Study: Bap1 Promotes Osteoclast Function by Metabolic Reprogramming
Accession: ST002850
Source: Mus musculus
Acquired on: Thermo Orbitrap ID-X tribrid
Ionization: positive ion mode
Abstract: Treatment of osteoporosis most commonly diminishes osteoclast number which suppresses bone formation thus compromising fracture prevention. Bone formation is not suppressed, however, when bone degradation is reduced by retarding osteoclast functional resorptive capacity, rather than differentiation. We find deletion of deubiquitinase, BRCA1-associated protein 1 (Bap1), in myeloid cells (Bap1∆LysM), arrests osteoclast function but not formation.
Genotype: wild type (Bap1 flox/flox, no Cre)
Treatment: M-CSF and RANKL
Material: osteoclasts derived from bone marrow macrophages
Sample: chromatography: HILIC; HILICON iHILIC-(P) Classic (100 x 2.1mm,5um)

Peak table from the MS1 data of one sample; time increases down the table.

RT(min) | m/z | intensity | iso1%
1.95 | 434.224 | 3.6e4 | -
1.95 | 472.240 | 2.9e4 | -
1.95 | 572.304 | 2.8e4 | -
1.95 | 591.278 | 2.8e4 | -
1.95 | 236.059 | 2.5e4 | -
1.95 | 491.228 | 2.5e4 | -
1.95 | 314.171 | 2.1e4 | -
1.95 | 146.027 | 1.8e4 | -
1.95 | 423.235 | 1.8e4 | -
1.95 | 517.262 | 1.8e4 | -
1.95 | 523.262 | 1.7e4 | -
1.95 | 365.207 | 1.7e4 | -
1.95 | 350.692 | 1.6e4 | -
1.95 | 374.211 | 1.4e4 | -
1.98 | 374.203 | 1.2e5 | 22
1.98 | 561.267 | 1.2e5 | 40
1.98 | 337.151 | 9.2e4 | -
1.98 | 298.347 | 7.4e4 | 24
1.98 | 359.192 | 7.2e4 | -
1.98 | 303.071 | 6.5e4 | -
1.98 | 459.256 | 4.4e4 | -
1.98 | 349.154 | 3.6e4 | -
1.98 | 130.159 | 3.2e4 | -
1.98 | 542.293 | 3.2e4 | -
1.98 | 131.118 | 2.8e4 | -
1.98 | 359.104 | 2.4e4 | -
1.98 | 548.246 | 2.4e4 | -
1.98 | 471.235 | 2.2e4 | -
1.98 | 110.060 | 2.0e4 | -
1.98 | 366.166 | 1.6e4 | -
2.01 | 371.193 | 5.9e4 | -
2.01 | 363.187 | 4.8e4 | -
2.01 | 475.251 | 3.4e4 | -
2.01 | 130.050 | 3.2e4 | -
2.01 | 418.175 | 3.1e4 | -
2.01 | 614.314 | 2.5e4 | -
2.01 | 107.060 | 2.4e4 | -
2.01 | 335.138 | 2.2e4 | -
2.01 | 312.363 | 1.9e4 | -
2.01 | 528.278 | 1.9e4 | -
2.01 | 431.250 | 1.7e4 | -
2.01 | 119.086 | 1.7e4 | -
2.01 | 539.282 | 1.7e4 | -
2.01 | 111.092 | 1.5e4 | -
2.01 | 594.325 | 1.5e4 | -
2.04 | 148.060 | 6.0e4 | -
2.04 | 302.171 | 4.6e4 | -
2.04 | 260.124 | 3.0e4 | -
2.04 | 554.293 | 2.9e4 | -
2.04 | 244.191 | 1.5e4 | -
2.07 | 369.213 | 5.1e4 | -
2.07 | 326.182 | 4.9e4 | -
2.07 | 134.081 | 4.3e4 | -
2.07 | 210.135 | 4.2e4 | -
2.07 | 253.106 | 3.3e4 | -
2.07 | 540.277 | 1.6e4 | -
2.07 | 88.076 | 1.6e4 | -
2.07 | 128.071 | 1.6e4 | -
2.10 | 270.315 | 1.0e5 | 31
2.10 | 549.303 | 5.8e4 | 27
2.10 | 113.071 | 2.6e4 | -
2.10 | 145.134 | 2.5e4 | -
2.10 | 352.233 | 2.1e4 | -
2.10 | 111.067 | 1.9e4 | -
2.10 | 113.060 | 1.7e4 | -
2.10 | 458.207 | 1.3e4 | -
2.10 | 558.288 | 1.1e4 | -
2.10 | 258.170 | 1.0e4 | -
2.13 | 303.166 | 1.1e5 | 13
2.13 | 452.250 | 4.9e4 | -
2.13 | 284.331 | 4.5e4 | -
2.13 | 272.186 | 3.4e4 | -
2.13 | 494.224 | 1.9e4 | -
2.13 | 500.271 | 1.7e4 | -
2.13 | 843.419 | 1.7e4 | -
2.13 | 514.371 | 1.6e4 | -
2.13 | 239.139 | 1.6e4 | -
2.13 | 257.150 | 1.6e4 | -
2.13 | 611.315 | 1.5e4 | -
2.13 | 309.174 | 1.5e4 | -
2.13 | 645.411 | 1.5e4 | -
2.13 | 461.235 | 1.4e4 | -
2.13 | 632.304 | 1.1e4 | -
2.16 | 202.180 | 1.2e5 | 16
2.16 | 127.073 | 3.3e4 | -
2.16 | 454.230 | 2.9e4 | -
2.16 | 375.187 | 2.6e4 | -
2.16 | 334.180 | 2.4e4 | -
2.16 | 282.279 | 2.3e4 | -
2.16 | 248.124 | 1.9e4 | -
2.16 | 125.107 | 1.7e4 | -
2.16 | 401.312 | 1.4e4 | -
2.16 | 320.207 | 1.3e4 | -
2.16 | 129.066 | 1.2e4 | -
2.19 | 118.123 | 1.8e5 | -
2.19 | 315.166 | 1.3e5 | -
2.19 | 244.263 | 1.3e5 | 23
2.19 | 274.140 | 8.8e4 | 19
2.19 | 253.118 | 6.2e4 | -
2.19 | 225.098 | 4.8e4 | -
2.19 | 168.033 | 4.5e4 | -
2.19 | 400.244 | 4.0e4 | -
2.19 | 370.161 | 2.5e4 | -
2.19 | 386.254 | 2.2e4 | -
2.19 | 112.051 | 2.1e4 | -
2.19 | 304.212 | 1.9e4 | -
2.19 | 486.256 | 1.9e4 | -
2.19 | 336.202 | 1.9e4 | -
2.19 | 181.122 | 1.5e4 | -
2.19 | 324.122 | 1.5e4 | -
2.19 | 139.050 | 1.5e4 | -
2.19 | 183.102 | 1.4e4 | -
2.19 | 479.276 | 1.3e4 | -
2.19 | 438.235 | 1.3e4 | -
2.19 | 257.124 | 1.2e4 | -
2.19 | 208.127 | 1.2e4 | -
2.19 | 210.087 | 1.0e4 | -
2.19 | 420.259 | 9.8e3 | -
2.22 | 232.129 | 1.4e5 | 9
2.22 | 393.177 | 1.1e5 | -
2.22 | 446.225 | 9.2e4 | -
2.22 | 292.150 | 5.8e4 | -
2.22 | 91.054 | 4.9e4 | -
2.22 | 504.245 | 3.5e4 | -
2.22 | 129.102 | 3.0e4 | -
2.22 | 152.071 | 2.8e4 | -
2.22 | 365.149 | 2.6e4 | -
2.22 | 840.518 | 2.3e4 | -
2.22 | 187.144 | 2.2e4 | -
2.22 | 342.177 | 2.1e4 | -
2.22 | 509.272 | 1.9e4 | -
2.22 | 101.060 | 1.8e4 | -
2.22 | 169.097 | 1.8e4 | -
2.22 | 151.061 | 1.7e4 | -
2.22 | 340.150 | 1.7e4 | -
2.22 | 319.161 | 1.7e4 | -
2.22 | 215.103 | 1.6e4 | -
2.22 | 535.251 | 1.6e4 | -
2.22 | 326.146 | 1.5e4 | -
2.22 | 364.233 | 1.4e4 | -
2.22 | 140.082 | 1.3e4 | -
2.22 | 748.527 | 1.2e4 | -
2.22 | 510.267 | 1.2e4 | -
2.22 | 398.203 | 1.2e4 | -
2.22 | 290.160 | 1.1e4 | -
2.22 | 429.282 | 1.1e4 | -
2.24 | 136.076 | 9.8e4 | -
2.24 | 99.055 | 6.6e4 | -
2.24 | 141.113 | 5.1e4 | -
2.24 | 527.292 | 4.6e4 | 52
2.24 | 170.118 | 3.9e4 | -
2.24 | 390.198 | 2.2e4 | -
2.24 | 500.356 | 2.2e4 | -
2.24 | 420.763 | 2.2e4 | -
2.24 | 428.214 | 1.9e4 | -
2.24 | 324.202 | 1.5e4 | -
2.24 | 95.086 | 1.4e4 | -
2.24 | 166.086 | 1.2e4 | -
2.24 | 436.185 | 1.1e4 | -
2.27 | 269.113 | 1.0e5 | -
2.27 | 191.103 | 6.8e4 | -
2.27 | 255.109 | 3.3e4 | -
2.27 | 320.128 | 2.3e4 | -
2.27 | 386.212 | 1.8e4 | -
2.27 | 132.065 | 1.1e4 | -
2.30 | 146.980 | 9.1e4 | -
2.30 | 285.076 | 1.9e4 | -
2.30 | 109.076 | 1.6e4 | -
2.33 | 360.188 | 1.3e4 | -
2.36 | 215.139 | 5.2e4 | -
2.39 | 290.123 | 8.8e4 | -
2.42 | 333.177 | 1.7e5 | -
2.42 | 456.245 | 1.6e5 | -
2.42 | 207.124 | 1.6e5 | -
2.42 | 385.208 | 1.6e5 | -
2.42 | 168.065 | 1.3e5 | -
2.42 | 123.080 | 1.2e5 | -
2.42 | 377.146 | 1.1e5 | -
2.42 | 412.219 | 8.0e4 | -
2.42 | 101.071 | 7.6e4 | -
2.45 | 136.065 | 1.7e5 | -
2.45 | 266.139 | 1.4e5 | -
2.45 | 247.167 | 1.3e5 | -
2.45 | 310.140 | 1.1e5 | -
2.45 | 105.045 | 9.0e4 | -
2.48 | 268.120 | 2.0e5 | -
2.48 | 227.114 | 1.9e5 | -
2.48 | 294.100 | 1.7e5 | -
2.48 | 272.097 | 1.5e5 | -
2.48 | 513.267 | 8.9e4 | -
2.48 | 330.026 | 8.9e4 | -
2.48 | 268.084 | 8.9e4 | -
2.48 | 461.181 | 8.4e4 | -
2.48 | 387.296 | 8.3e4 | -
2.48 | 136.057 | 7.6e4 | -
2.48 | 312.111 | 7.4e4 | -
2.48 | 230.140 | 6.6e4 | -
2.48 | 167.082 | 5.7e4 | -
2.50 | 136.066 | 1.8e5 | -
2.50 | 432.209 | 8.6e4 | -
2.50 | 213.098 | 6.2e4 | -
2.50 | 288.155 | 5.4e4 | -
2.53 | 271.111 | 1.7e5 | -
2.53 | 150.113 | 1.4e5 | -
2.53 | 176.093 | 1.2e5 | -
2.53 | 542.190 | 7.4e4 | -
2.53 | 67.277 | 5.8e4 | -
2.56 | 136.067 | 6.4e4 | -
2.56 | 390.088 | 6.2e4 | -
2.59 | 268.090 | 1.7e5 | -
2.59 | 368.137 | 1.4e5 | -
2.59 | 215.256 | 8.4e4 | -
2.59 | 110.071 | 6.3e4 | -
2.62 | 74.096 | 1.3e5 | -
2.62 | 125.071 | 1.1e5 | -
2.62 | 115.063 | 5.4e4 | -
2.62 | 470.244 | 4.5e4 | -
2.62 | 130.159 | 3.5e4 | -
2.64 | 227.125 | 1.2e5 | -
2.64 | 170.117 | 6.1e4 | -
2.64 | 195.123 | 4.0e4 | -
2.67 | 209.103 | 7.4e4 | -
2.67 | 214.144 | 3.8e4 | -
2.70 | 161.092 | 1.4e5 | -
2.70 | 355.172 | 7.5e4 | -
2.70 | 104.071 | 6.6e4 | -
2.70 | 629.839 | 5.3e4 | -
2.70 | 634.340 | 4.8e4 | -
2.70 | 808.585 | 4.0e4 | -
2.70 | 732.554 | 3.3e4 | -
2.70 | 432.238 | 2.9e4 | -
2.70 | 129.102 | 2.8e4 | -
2.70 | 123.092 | 2.7e4 | -
2.70 | 134.071 | 2.6e4 | -
2.70 | 786.601 | 2.6e4 | -
2.70 | 491.223 | 2.4e4 | -
2.70 | 386.212 | 1.9e4 | -
2.73 | 126.066 | 1.4e5 | -
2.73 | 146.980 | 6.7e4 | -
2.73 | 499.251 | 4.5e4 | -
2.73 | 133.063 | 3.4e4 | -
2.73 | 275.277 | 2.7e4 | -
2.73 | 427.233 | 2.1e4 | -
2.76 | 520.190 | 8.9e4 | -
2.76 | 366.152 | 5.8e4 | -
2.76 | 217.118 | 5.3e4 | -
2.76 | 93.040 | 4.3e4 | -
2.76 | 314.092 | 4.0e4 | -
2.76 | 239.103 | 2.4e4 | -
2.76 | 172.116 | 1.7e4 | -
2.76 | 113.060 | 1.6e4 | -
2.76 | 221.113 | 1.5e4 | -
2.76 | 99.044 | 1.4e4 | -
2.79 | 90.055 | 2.6e4 | -
2.79 | 262.140 | 1.2e4 | -
2.82 | 520.159 | 3.2e4 | -
2.82 | 90.091 | 3.0e4 | -
2.82 | 386.204 | 1.5e4 | -
2.82 | 142.061 | 1.3e4 | -
2.82 | 113.035 | 1.3e4 | -
2.82 | 196.083 | 1.0e4 | -
2.85 | 521.235 | 3.3e4 | -
2.85 | 166.072 | 2.6e4 | -
2.85 | 151.087 | 2.6e4 | -
2.85 | 375.187 | 1.4e4 | -
2.85 | 74.060 | 1.3e4 | -
2.85 | 149.071 | 8.9e3 | -
2.88 | 276.181 | 3.5e4 | -
2.88 | 121.101 | 1.6e4 | -
2.88 | 354.120 | 1.6e4 | -
2.88 | 130.109 | 1.4e4 | -
2.88 | 231.124 | 1.4e4 | -
2.88 | 152.057 | 1.3e4 | -
2.88 | 194.118 | 1.1e4 | -
2.88 | 140.082 | 1.1e4 | -
2.88 | 366.249 | 1.1e4 | -
2.88 | 457.240 | 8.7e3 | -
2.88 | 192.088 | 7.9e3 | -
2.91 | 158.118 | 2.4e4 | -
2.91 | 173.128 | 1.8e4 | -
2.91 | 111.080 | 1.7e4 | -
2.91 | 136.112 | 1.4e4 | -
2.94 | 154.123 | 4.6e4 | -
2.94 | 104.107 | 4.0e4 | -
2.94 | 269.197 | 2.2e4 | -
2.94 | 136.076 | 1.4e4 | -
2.94 | 169.086 | 1.2e4 | -
2.94 | 248.170 | 1.2e4 | -
2.94 | 413.214 | 1.0e4 | -
2.94 | 283.154 | 9.9e3 | -
2.94 | 346.222 | 8.9e3 | -
2.94 | 193.133 | 8.0e3 | -
2.94 | 389.092 | 7.6e3 | -
2.97 | 191.103 | 8.5e4 | 8
2.97 | 99.055 | 5.7e4 | -
2.97 | 152.082 | 2.1e4 | -
2.97 | 120.066 | 1.9e4 | -
2.97 | 298.097 | 1.7e4 | -
2.97 | 513.241 | 1.4e4 | -
2.97 | 306.191 | 1.3e4 | -
2.97 | 297.181 | 1.3e4 | -
2.97 | 274.165 | 1.3e4 | -
2.97 | 267.159 | 1.3e4 | -
2.97 | 215.128 | 1.3e4 | -
2.97 | 116.107 | 1.3e4 | -
2.97 | 359.192 | 1.1e4 | -
2.97 | 183.102 | 1.1e4 | -
2.97 | 207.113 | 1.1e4 | -
2.97 | 84.044 | 1.0e4 | -
2.97 | 475.251 | 9.6e3 | -
2.97 | 384.188 | 6.7e3 | -
2.99 | 187.108 | 1.4e5 | 9
2.99 | 226.082 | 7.4e4 | -
2.99 | 234.077 | 2.7e4 | -
2.99 | 373.081 | 2.4e4 | -
2.99 | 244.263 | 1.9e4 | -
2.99 | 486.365 | 1.8e4 | -
2.99 | 239.114 | 1.6e4 | -
2.99 | 174.077 | 1.6e4 | -
2.99 | 506.334 | 1.5e4 | -
2.99 | 203.086 | 1.5e4 | -
2.99 | 550.629 | 7.6e3 | -
2.99 | 378.249 | 7.2e3 | -
3.02 | 123.056 | 1.2e5 | -
3.02 | 244.191 | 1.4e4 | -
3.02 | 680.480 | 1.3e4 | -
3.02 | 553.059 | 1.0e4 | -
3.02 | 403.232 | 8.4e3 | -
3.05 | 299.208 | 4.8e4 | -
3.05 | 289.660 | 2.4e4 | -
3.05 | 212.074 | 2.1e4 | -
3.05 | 75.055 | 1.5e4 | -
3.05 | 119.086 | 9.5e3 | -
3.05 | 412.254 | 8.8e3 | -
3.05 | 136.087 | 7.9e3 | -
3.05 | 344.228 | 7.7e3 | -
3.05 | 153.066 | 7.3e3 | -
3.05 | 526.432 | 7.1e3 | -
3.08 | 133.063 | 3.5e4 | -
3.08 | 382.244 | 1.4e4 | -
3.08 | 269.175 | 9.0e3 | -
3.11 | 93.045 | 2.8e4 | -
3.11 | 269.222 | 1.3e4 | -
3.11 | 345.003 | 1.1e4 | -
3.11 | 297.242 | 1.1e4 | -
3.11 | 390.198 | 1.1e4 | -
3.11 | 313.176 | 1.1e4 | -
3.11 | 96.044 | 1.1e4 | -
3.11 | 193.122 | 1.1e4 | -
3.11 | 468.245 | 9.9e3 | -
3.11 | 132.066 | 9.8e3 | -
3.11 | 156.077 | 8.4e3 | -
3.11 | 210.087 | 7.8e3 | -
3.11 | 227.128 | 7.8e3 | -
3.11 | 102.129 | 7.2e3 | -
3.14 | 91.029 | 1.1e5 | -
3.14 | 115.087 | 5.6e4 | -
3.14 | 164.057 | 5.4e4 | -
3.14 | 166.097 | 4.9e4 | -
3.14 | 569.402 | 1.5e4 | -
3.14 | 208.127 | 1.3e4 | -
3.14 | 276.196 | 1.3e4 | -
3.14 | 72.081 | 1.3e4 | -
3.14 | 131.048 | 1.3e4 | -
3.14 | 206.154 | 1.0e4 | -
3.14 | 571.356 | 9.9e3 | -
3.14 | 325.201 | 6.6e3 | -
3.17 | 111.055 | 2.0e4 | -
3.17 | 86.060 | 1.8e4 | -
3.17 | 290.160 | 1.6e4 | -
3.17 | 257.124 | 1.0e4 | -
3.17 | 406.353 | 1.0e4 | -
3.17 | 283.115 | 8.8e3 | -
3.17 | 126.091 | 7.9e3 | -
3.17 | 189.069 | 7.2e3 | -
3.17 | 150.091 | 7.2e3 | -
3.20 | 239.175 | 5.3e4 | -
3.20 | 362.327 | 4.4e4 | -
3.20 | 242.284 | 3.5e4 | -
3.20 | 272.150 | 1.2e4 | -
3.20 | 199.180 | 8.8e3 | -
3.20 | 157.086 | 8.6e3 | -
3.20 | 248.124 | 8.5e3 | -
3.20 | 88.076 | 8.0e3 | -
3.23 | 91.054 | 1.3e5 | -
3.23 | 131.049 | 4.0e4 | -
3.23 | 578.312 | 2.1e4 | -
3.23 | 120.085 | 2.1e4 | -
3.23 | 298.115 | 1.3e4 | -
3.23 | 270.145 | 1.3e4 | -
3.23 | 534.340 | 9.9e3 | -
3.23 | 369.227 | 7.3e3 | -
3.26 | 98.071 | 1.5e5 | -
3.26 | 74.096 | 1.0e5 | -
3.26 | 166.090 | 5.9e4 | -
3.26 | 144.102 | 5.4e4 | -
3.26 | 149.060 | 4.1e4 | -
3.26 | 286.310 | 3.6e4 | -
3.26 | 282.191 | 3.5e4 | -
3.26 | 316.200 | 2.7e4 | 42
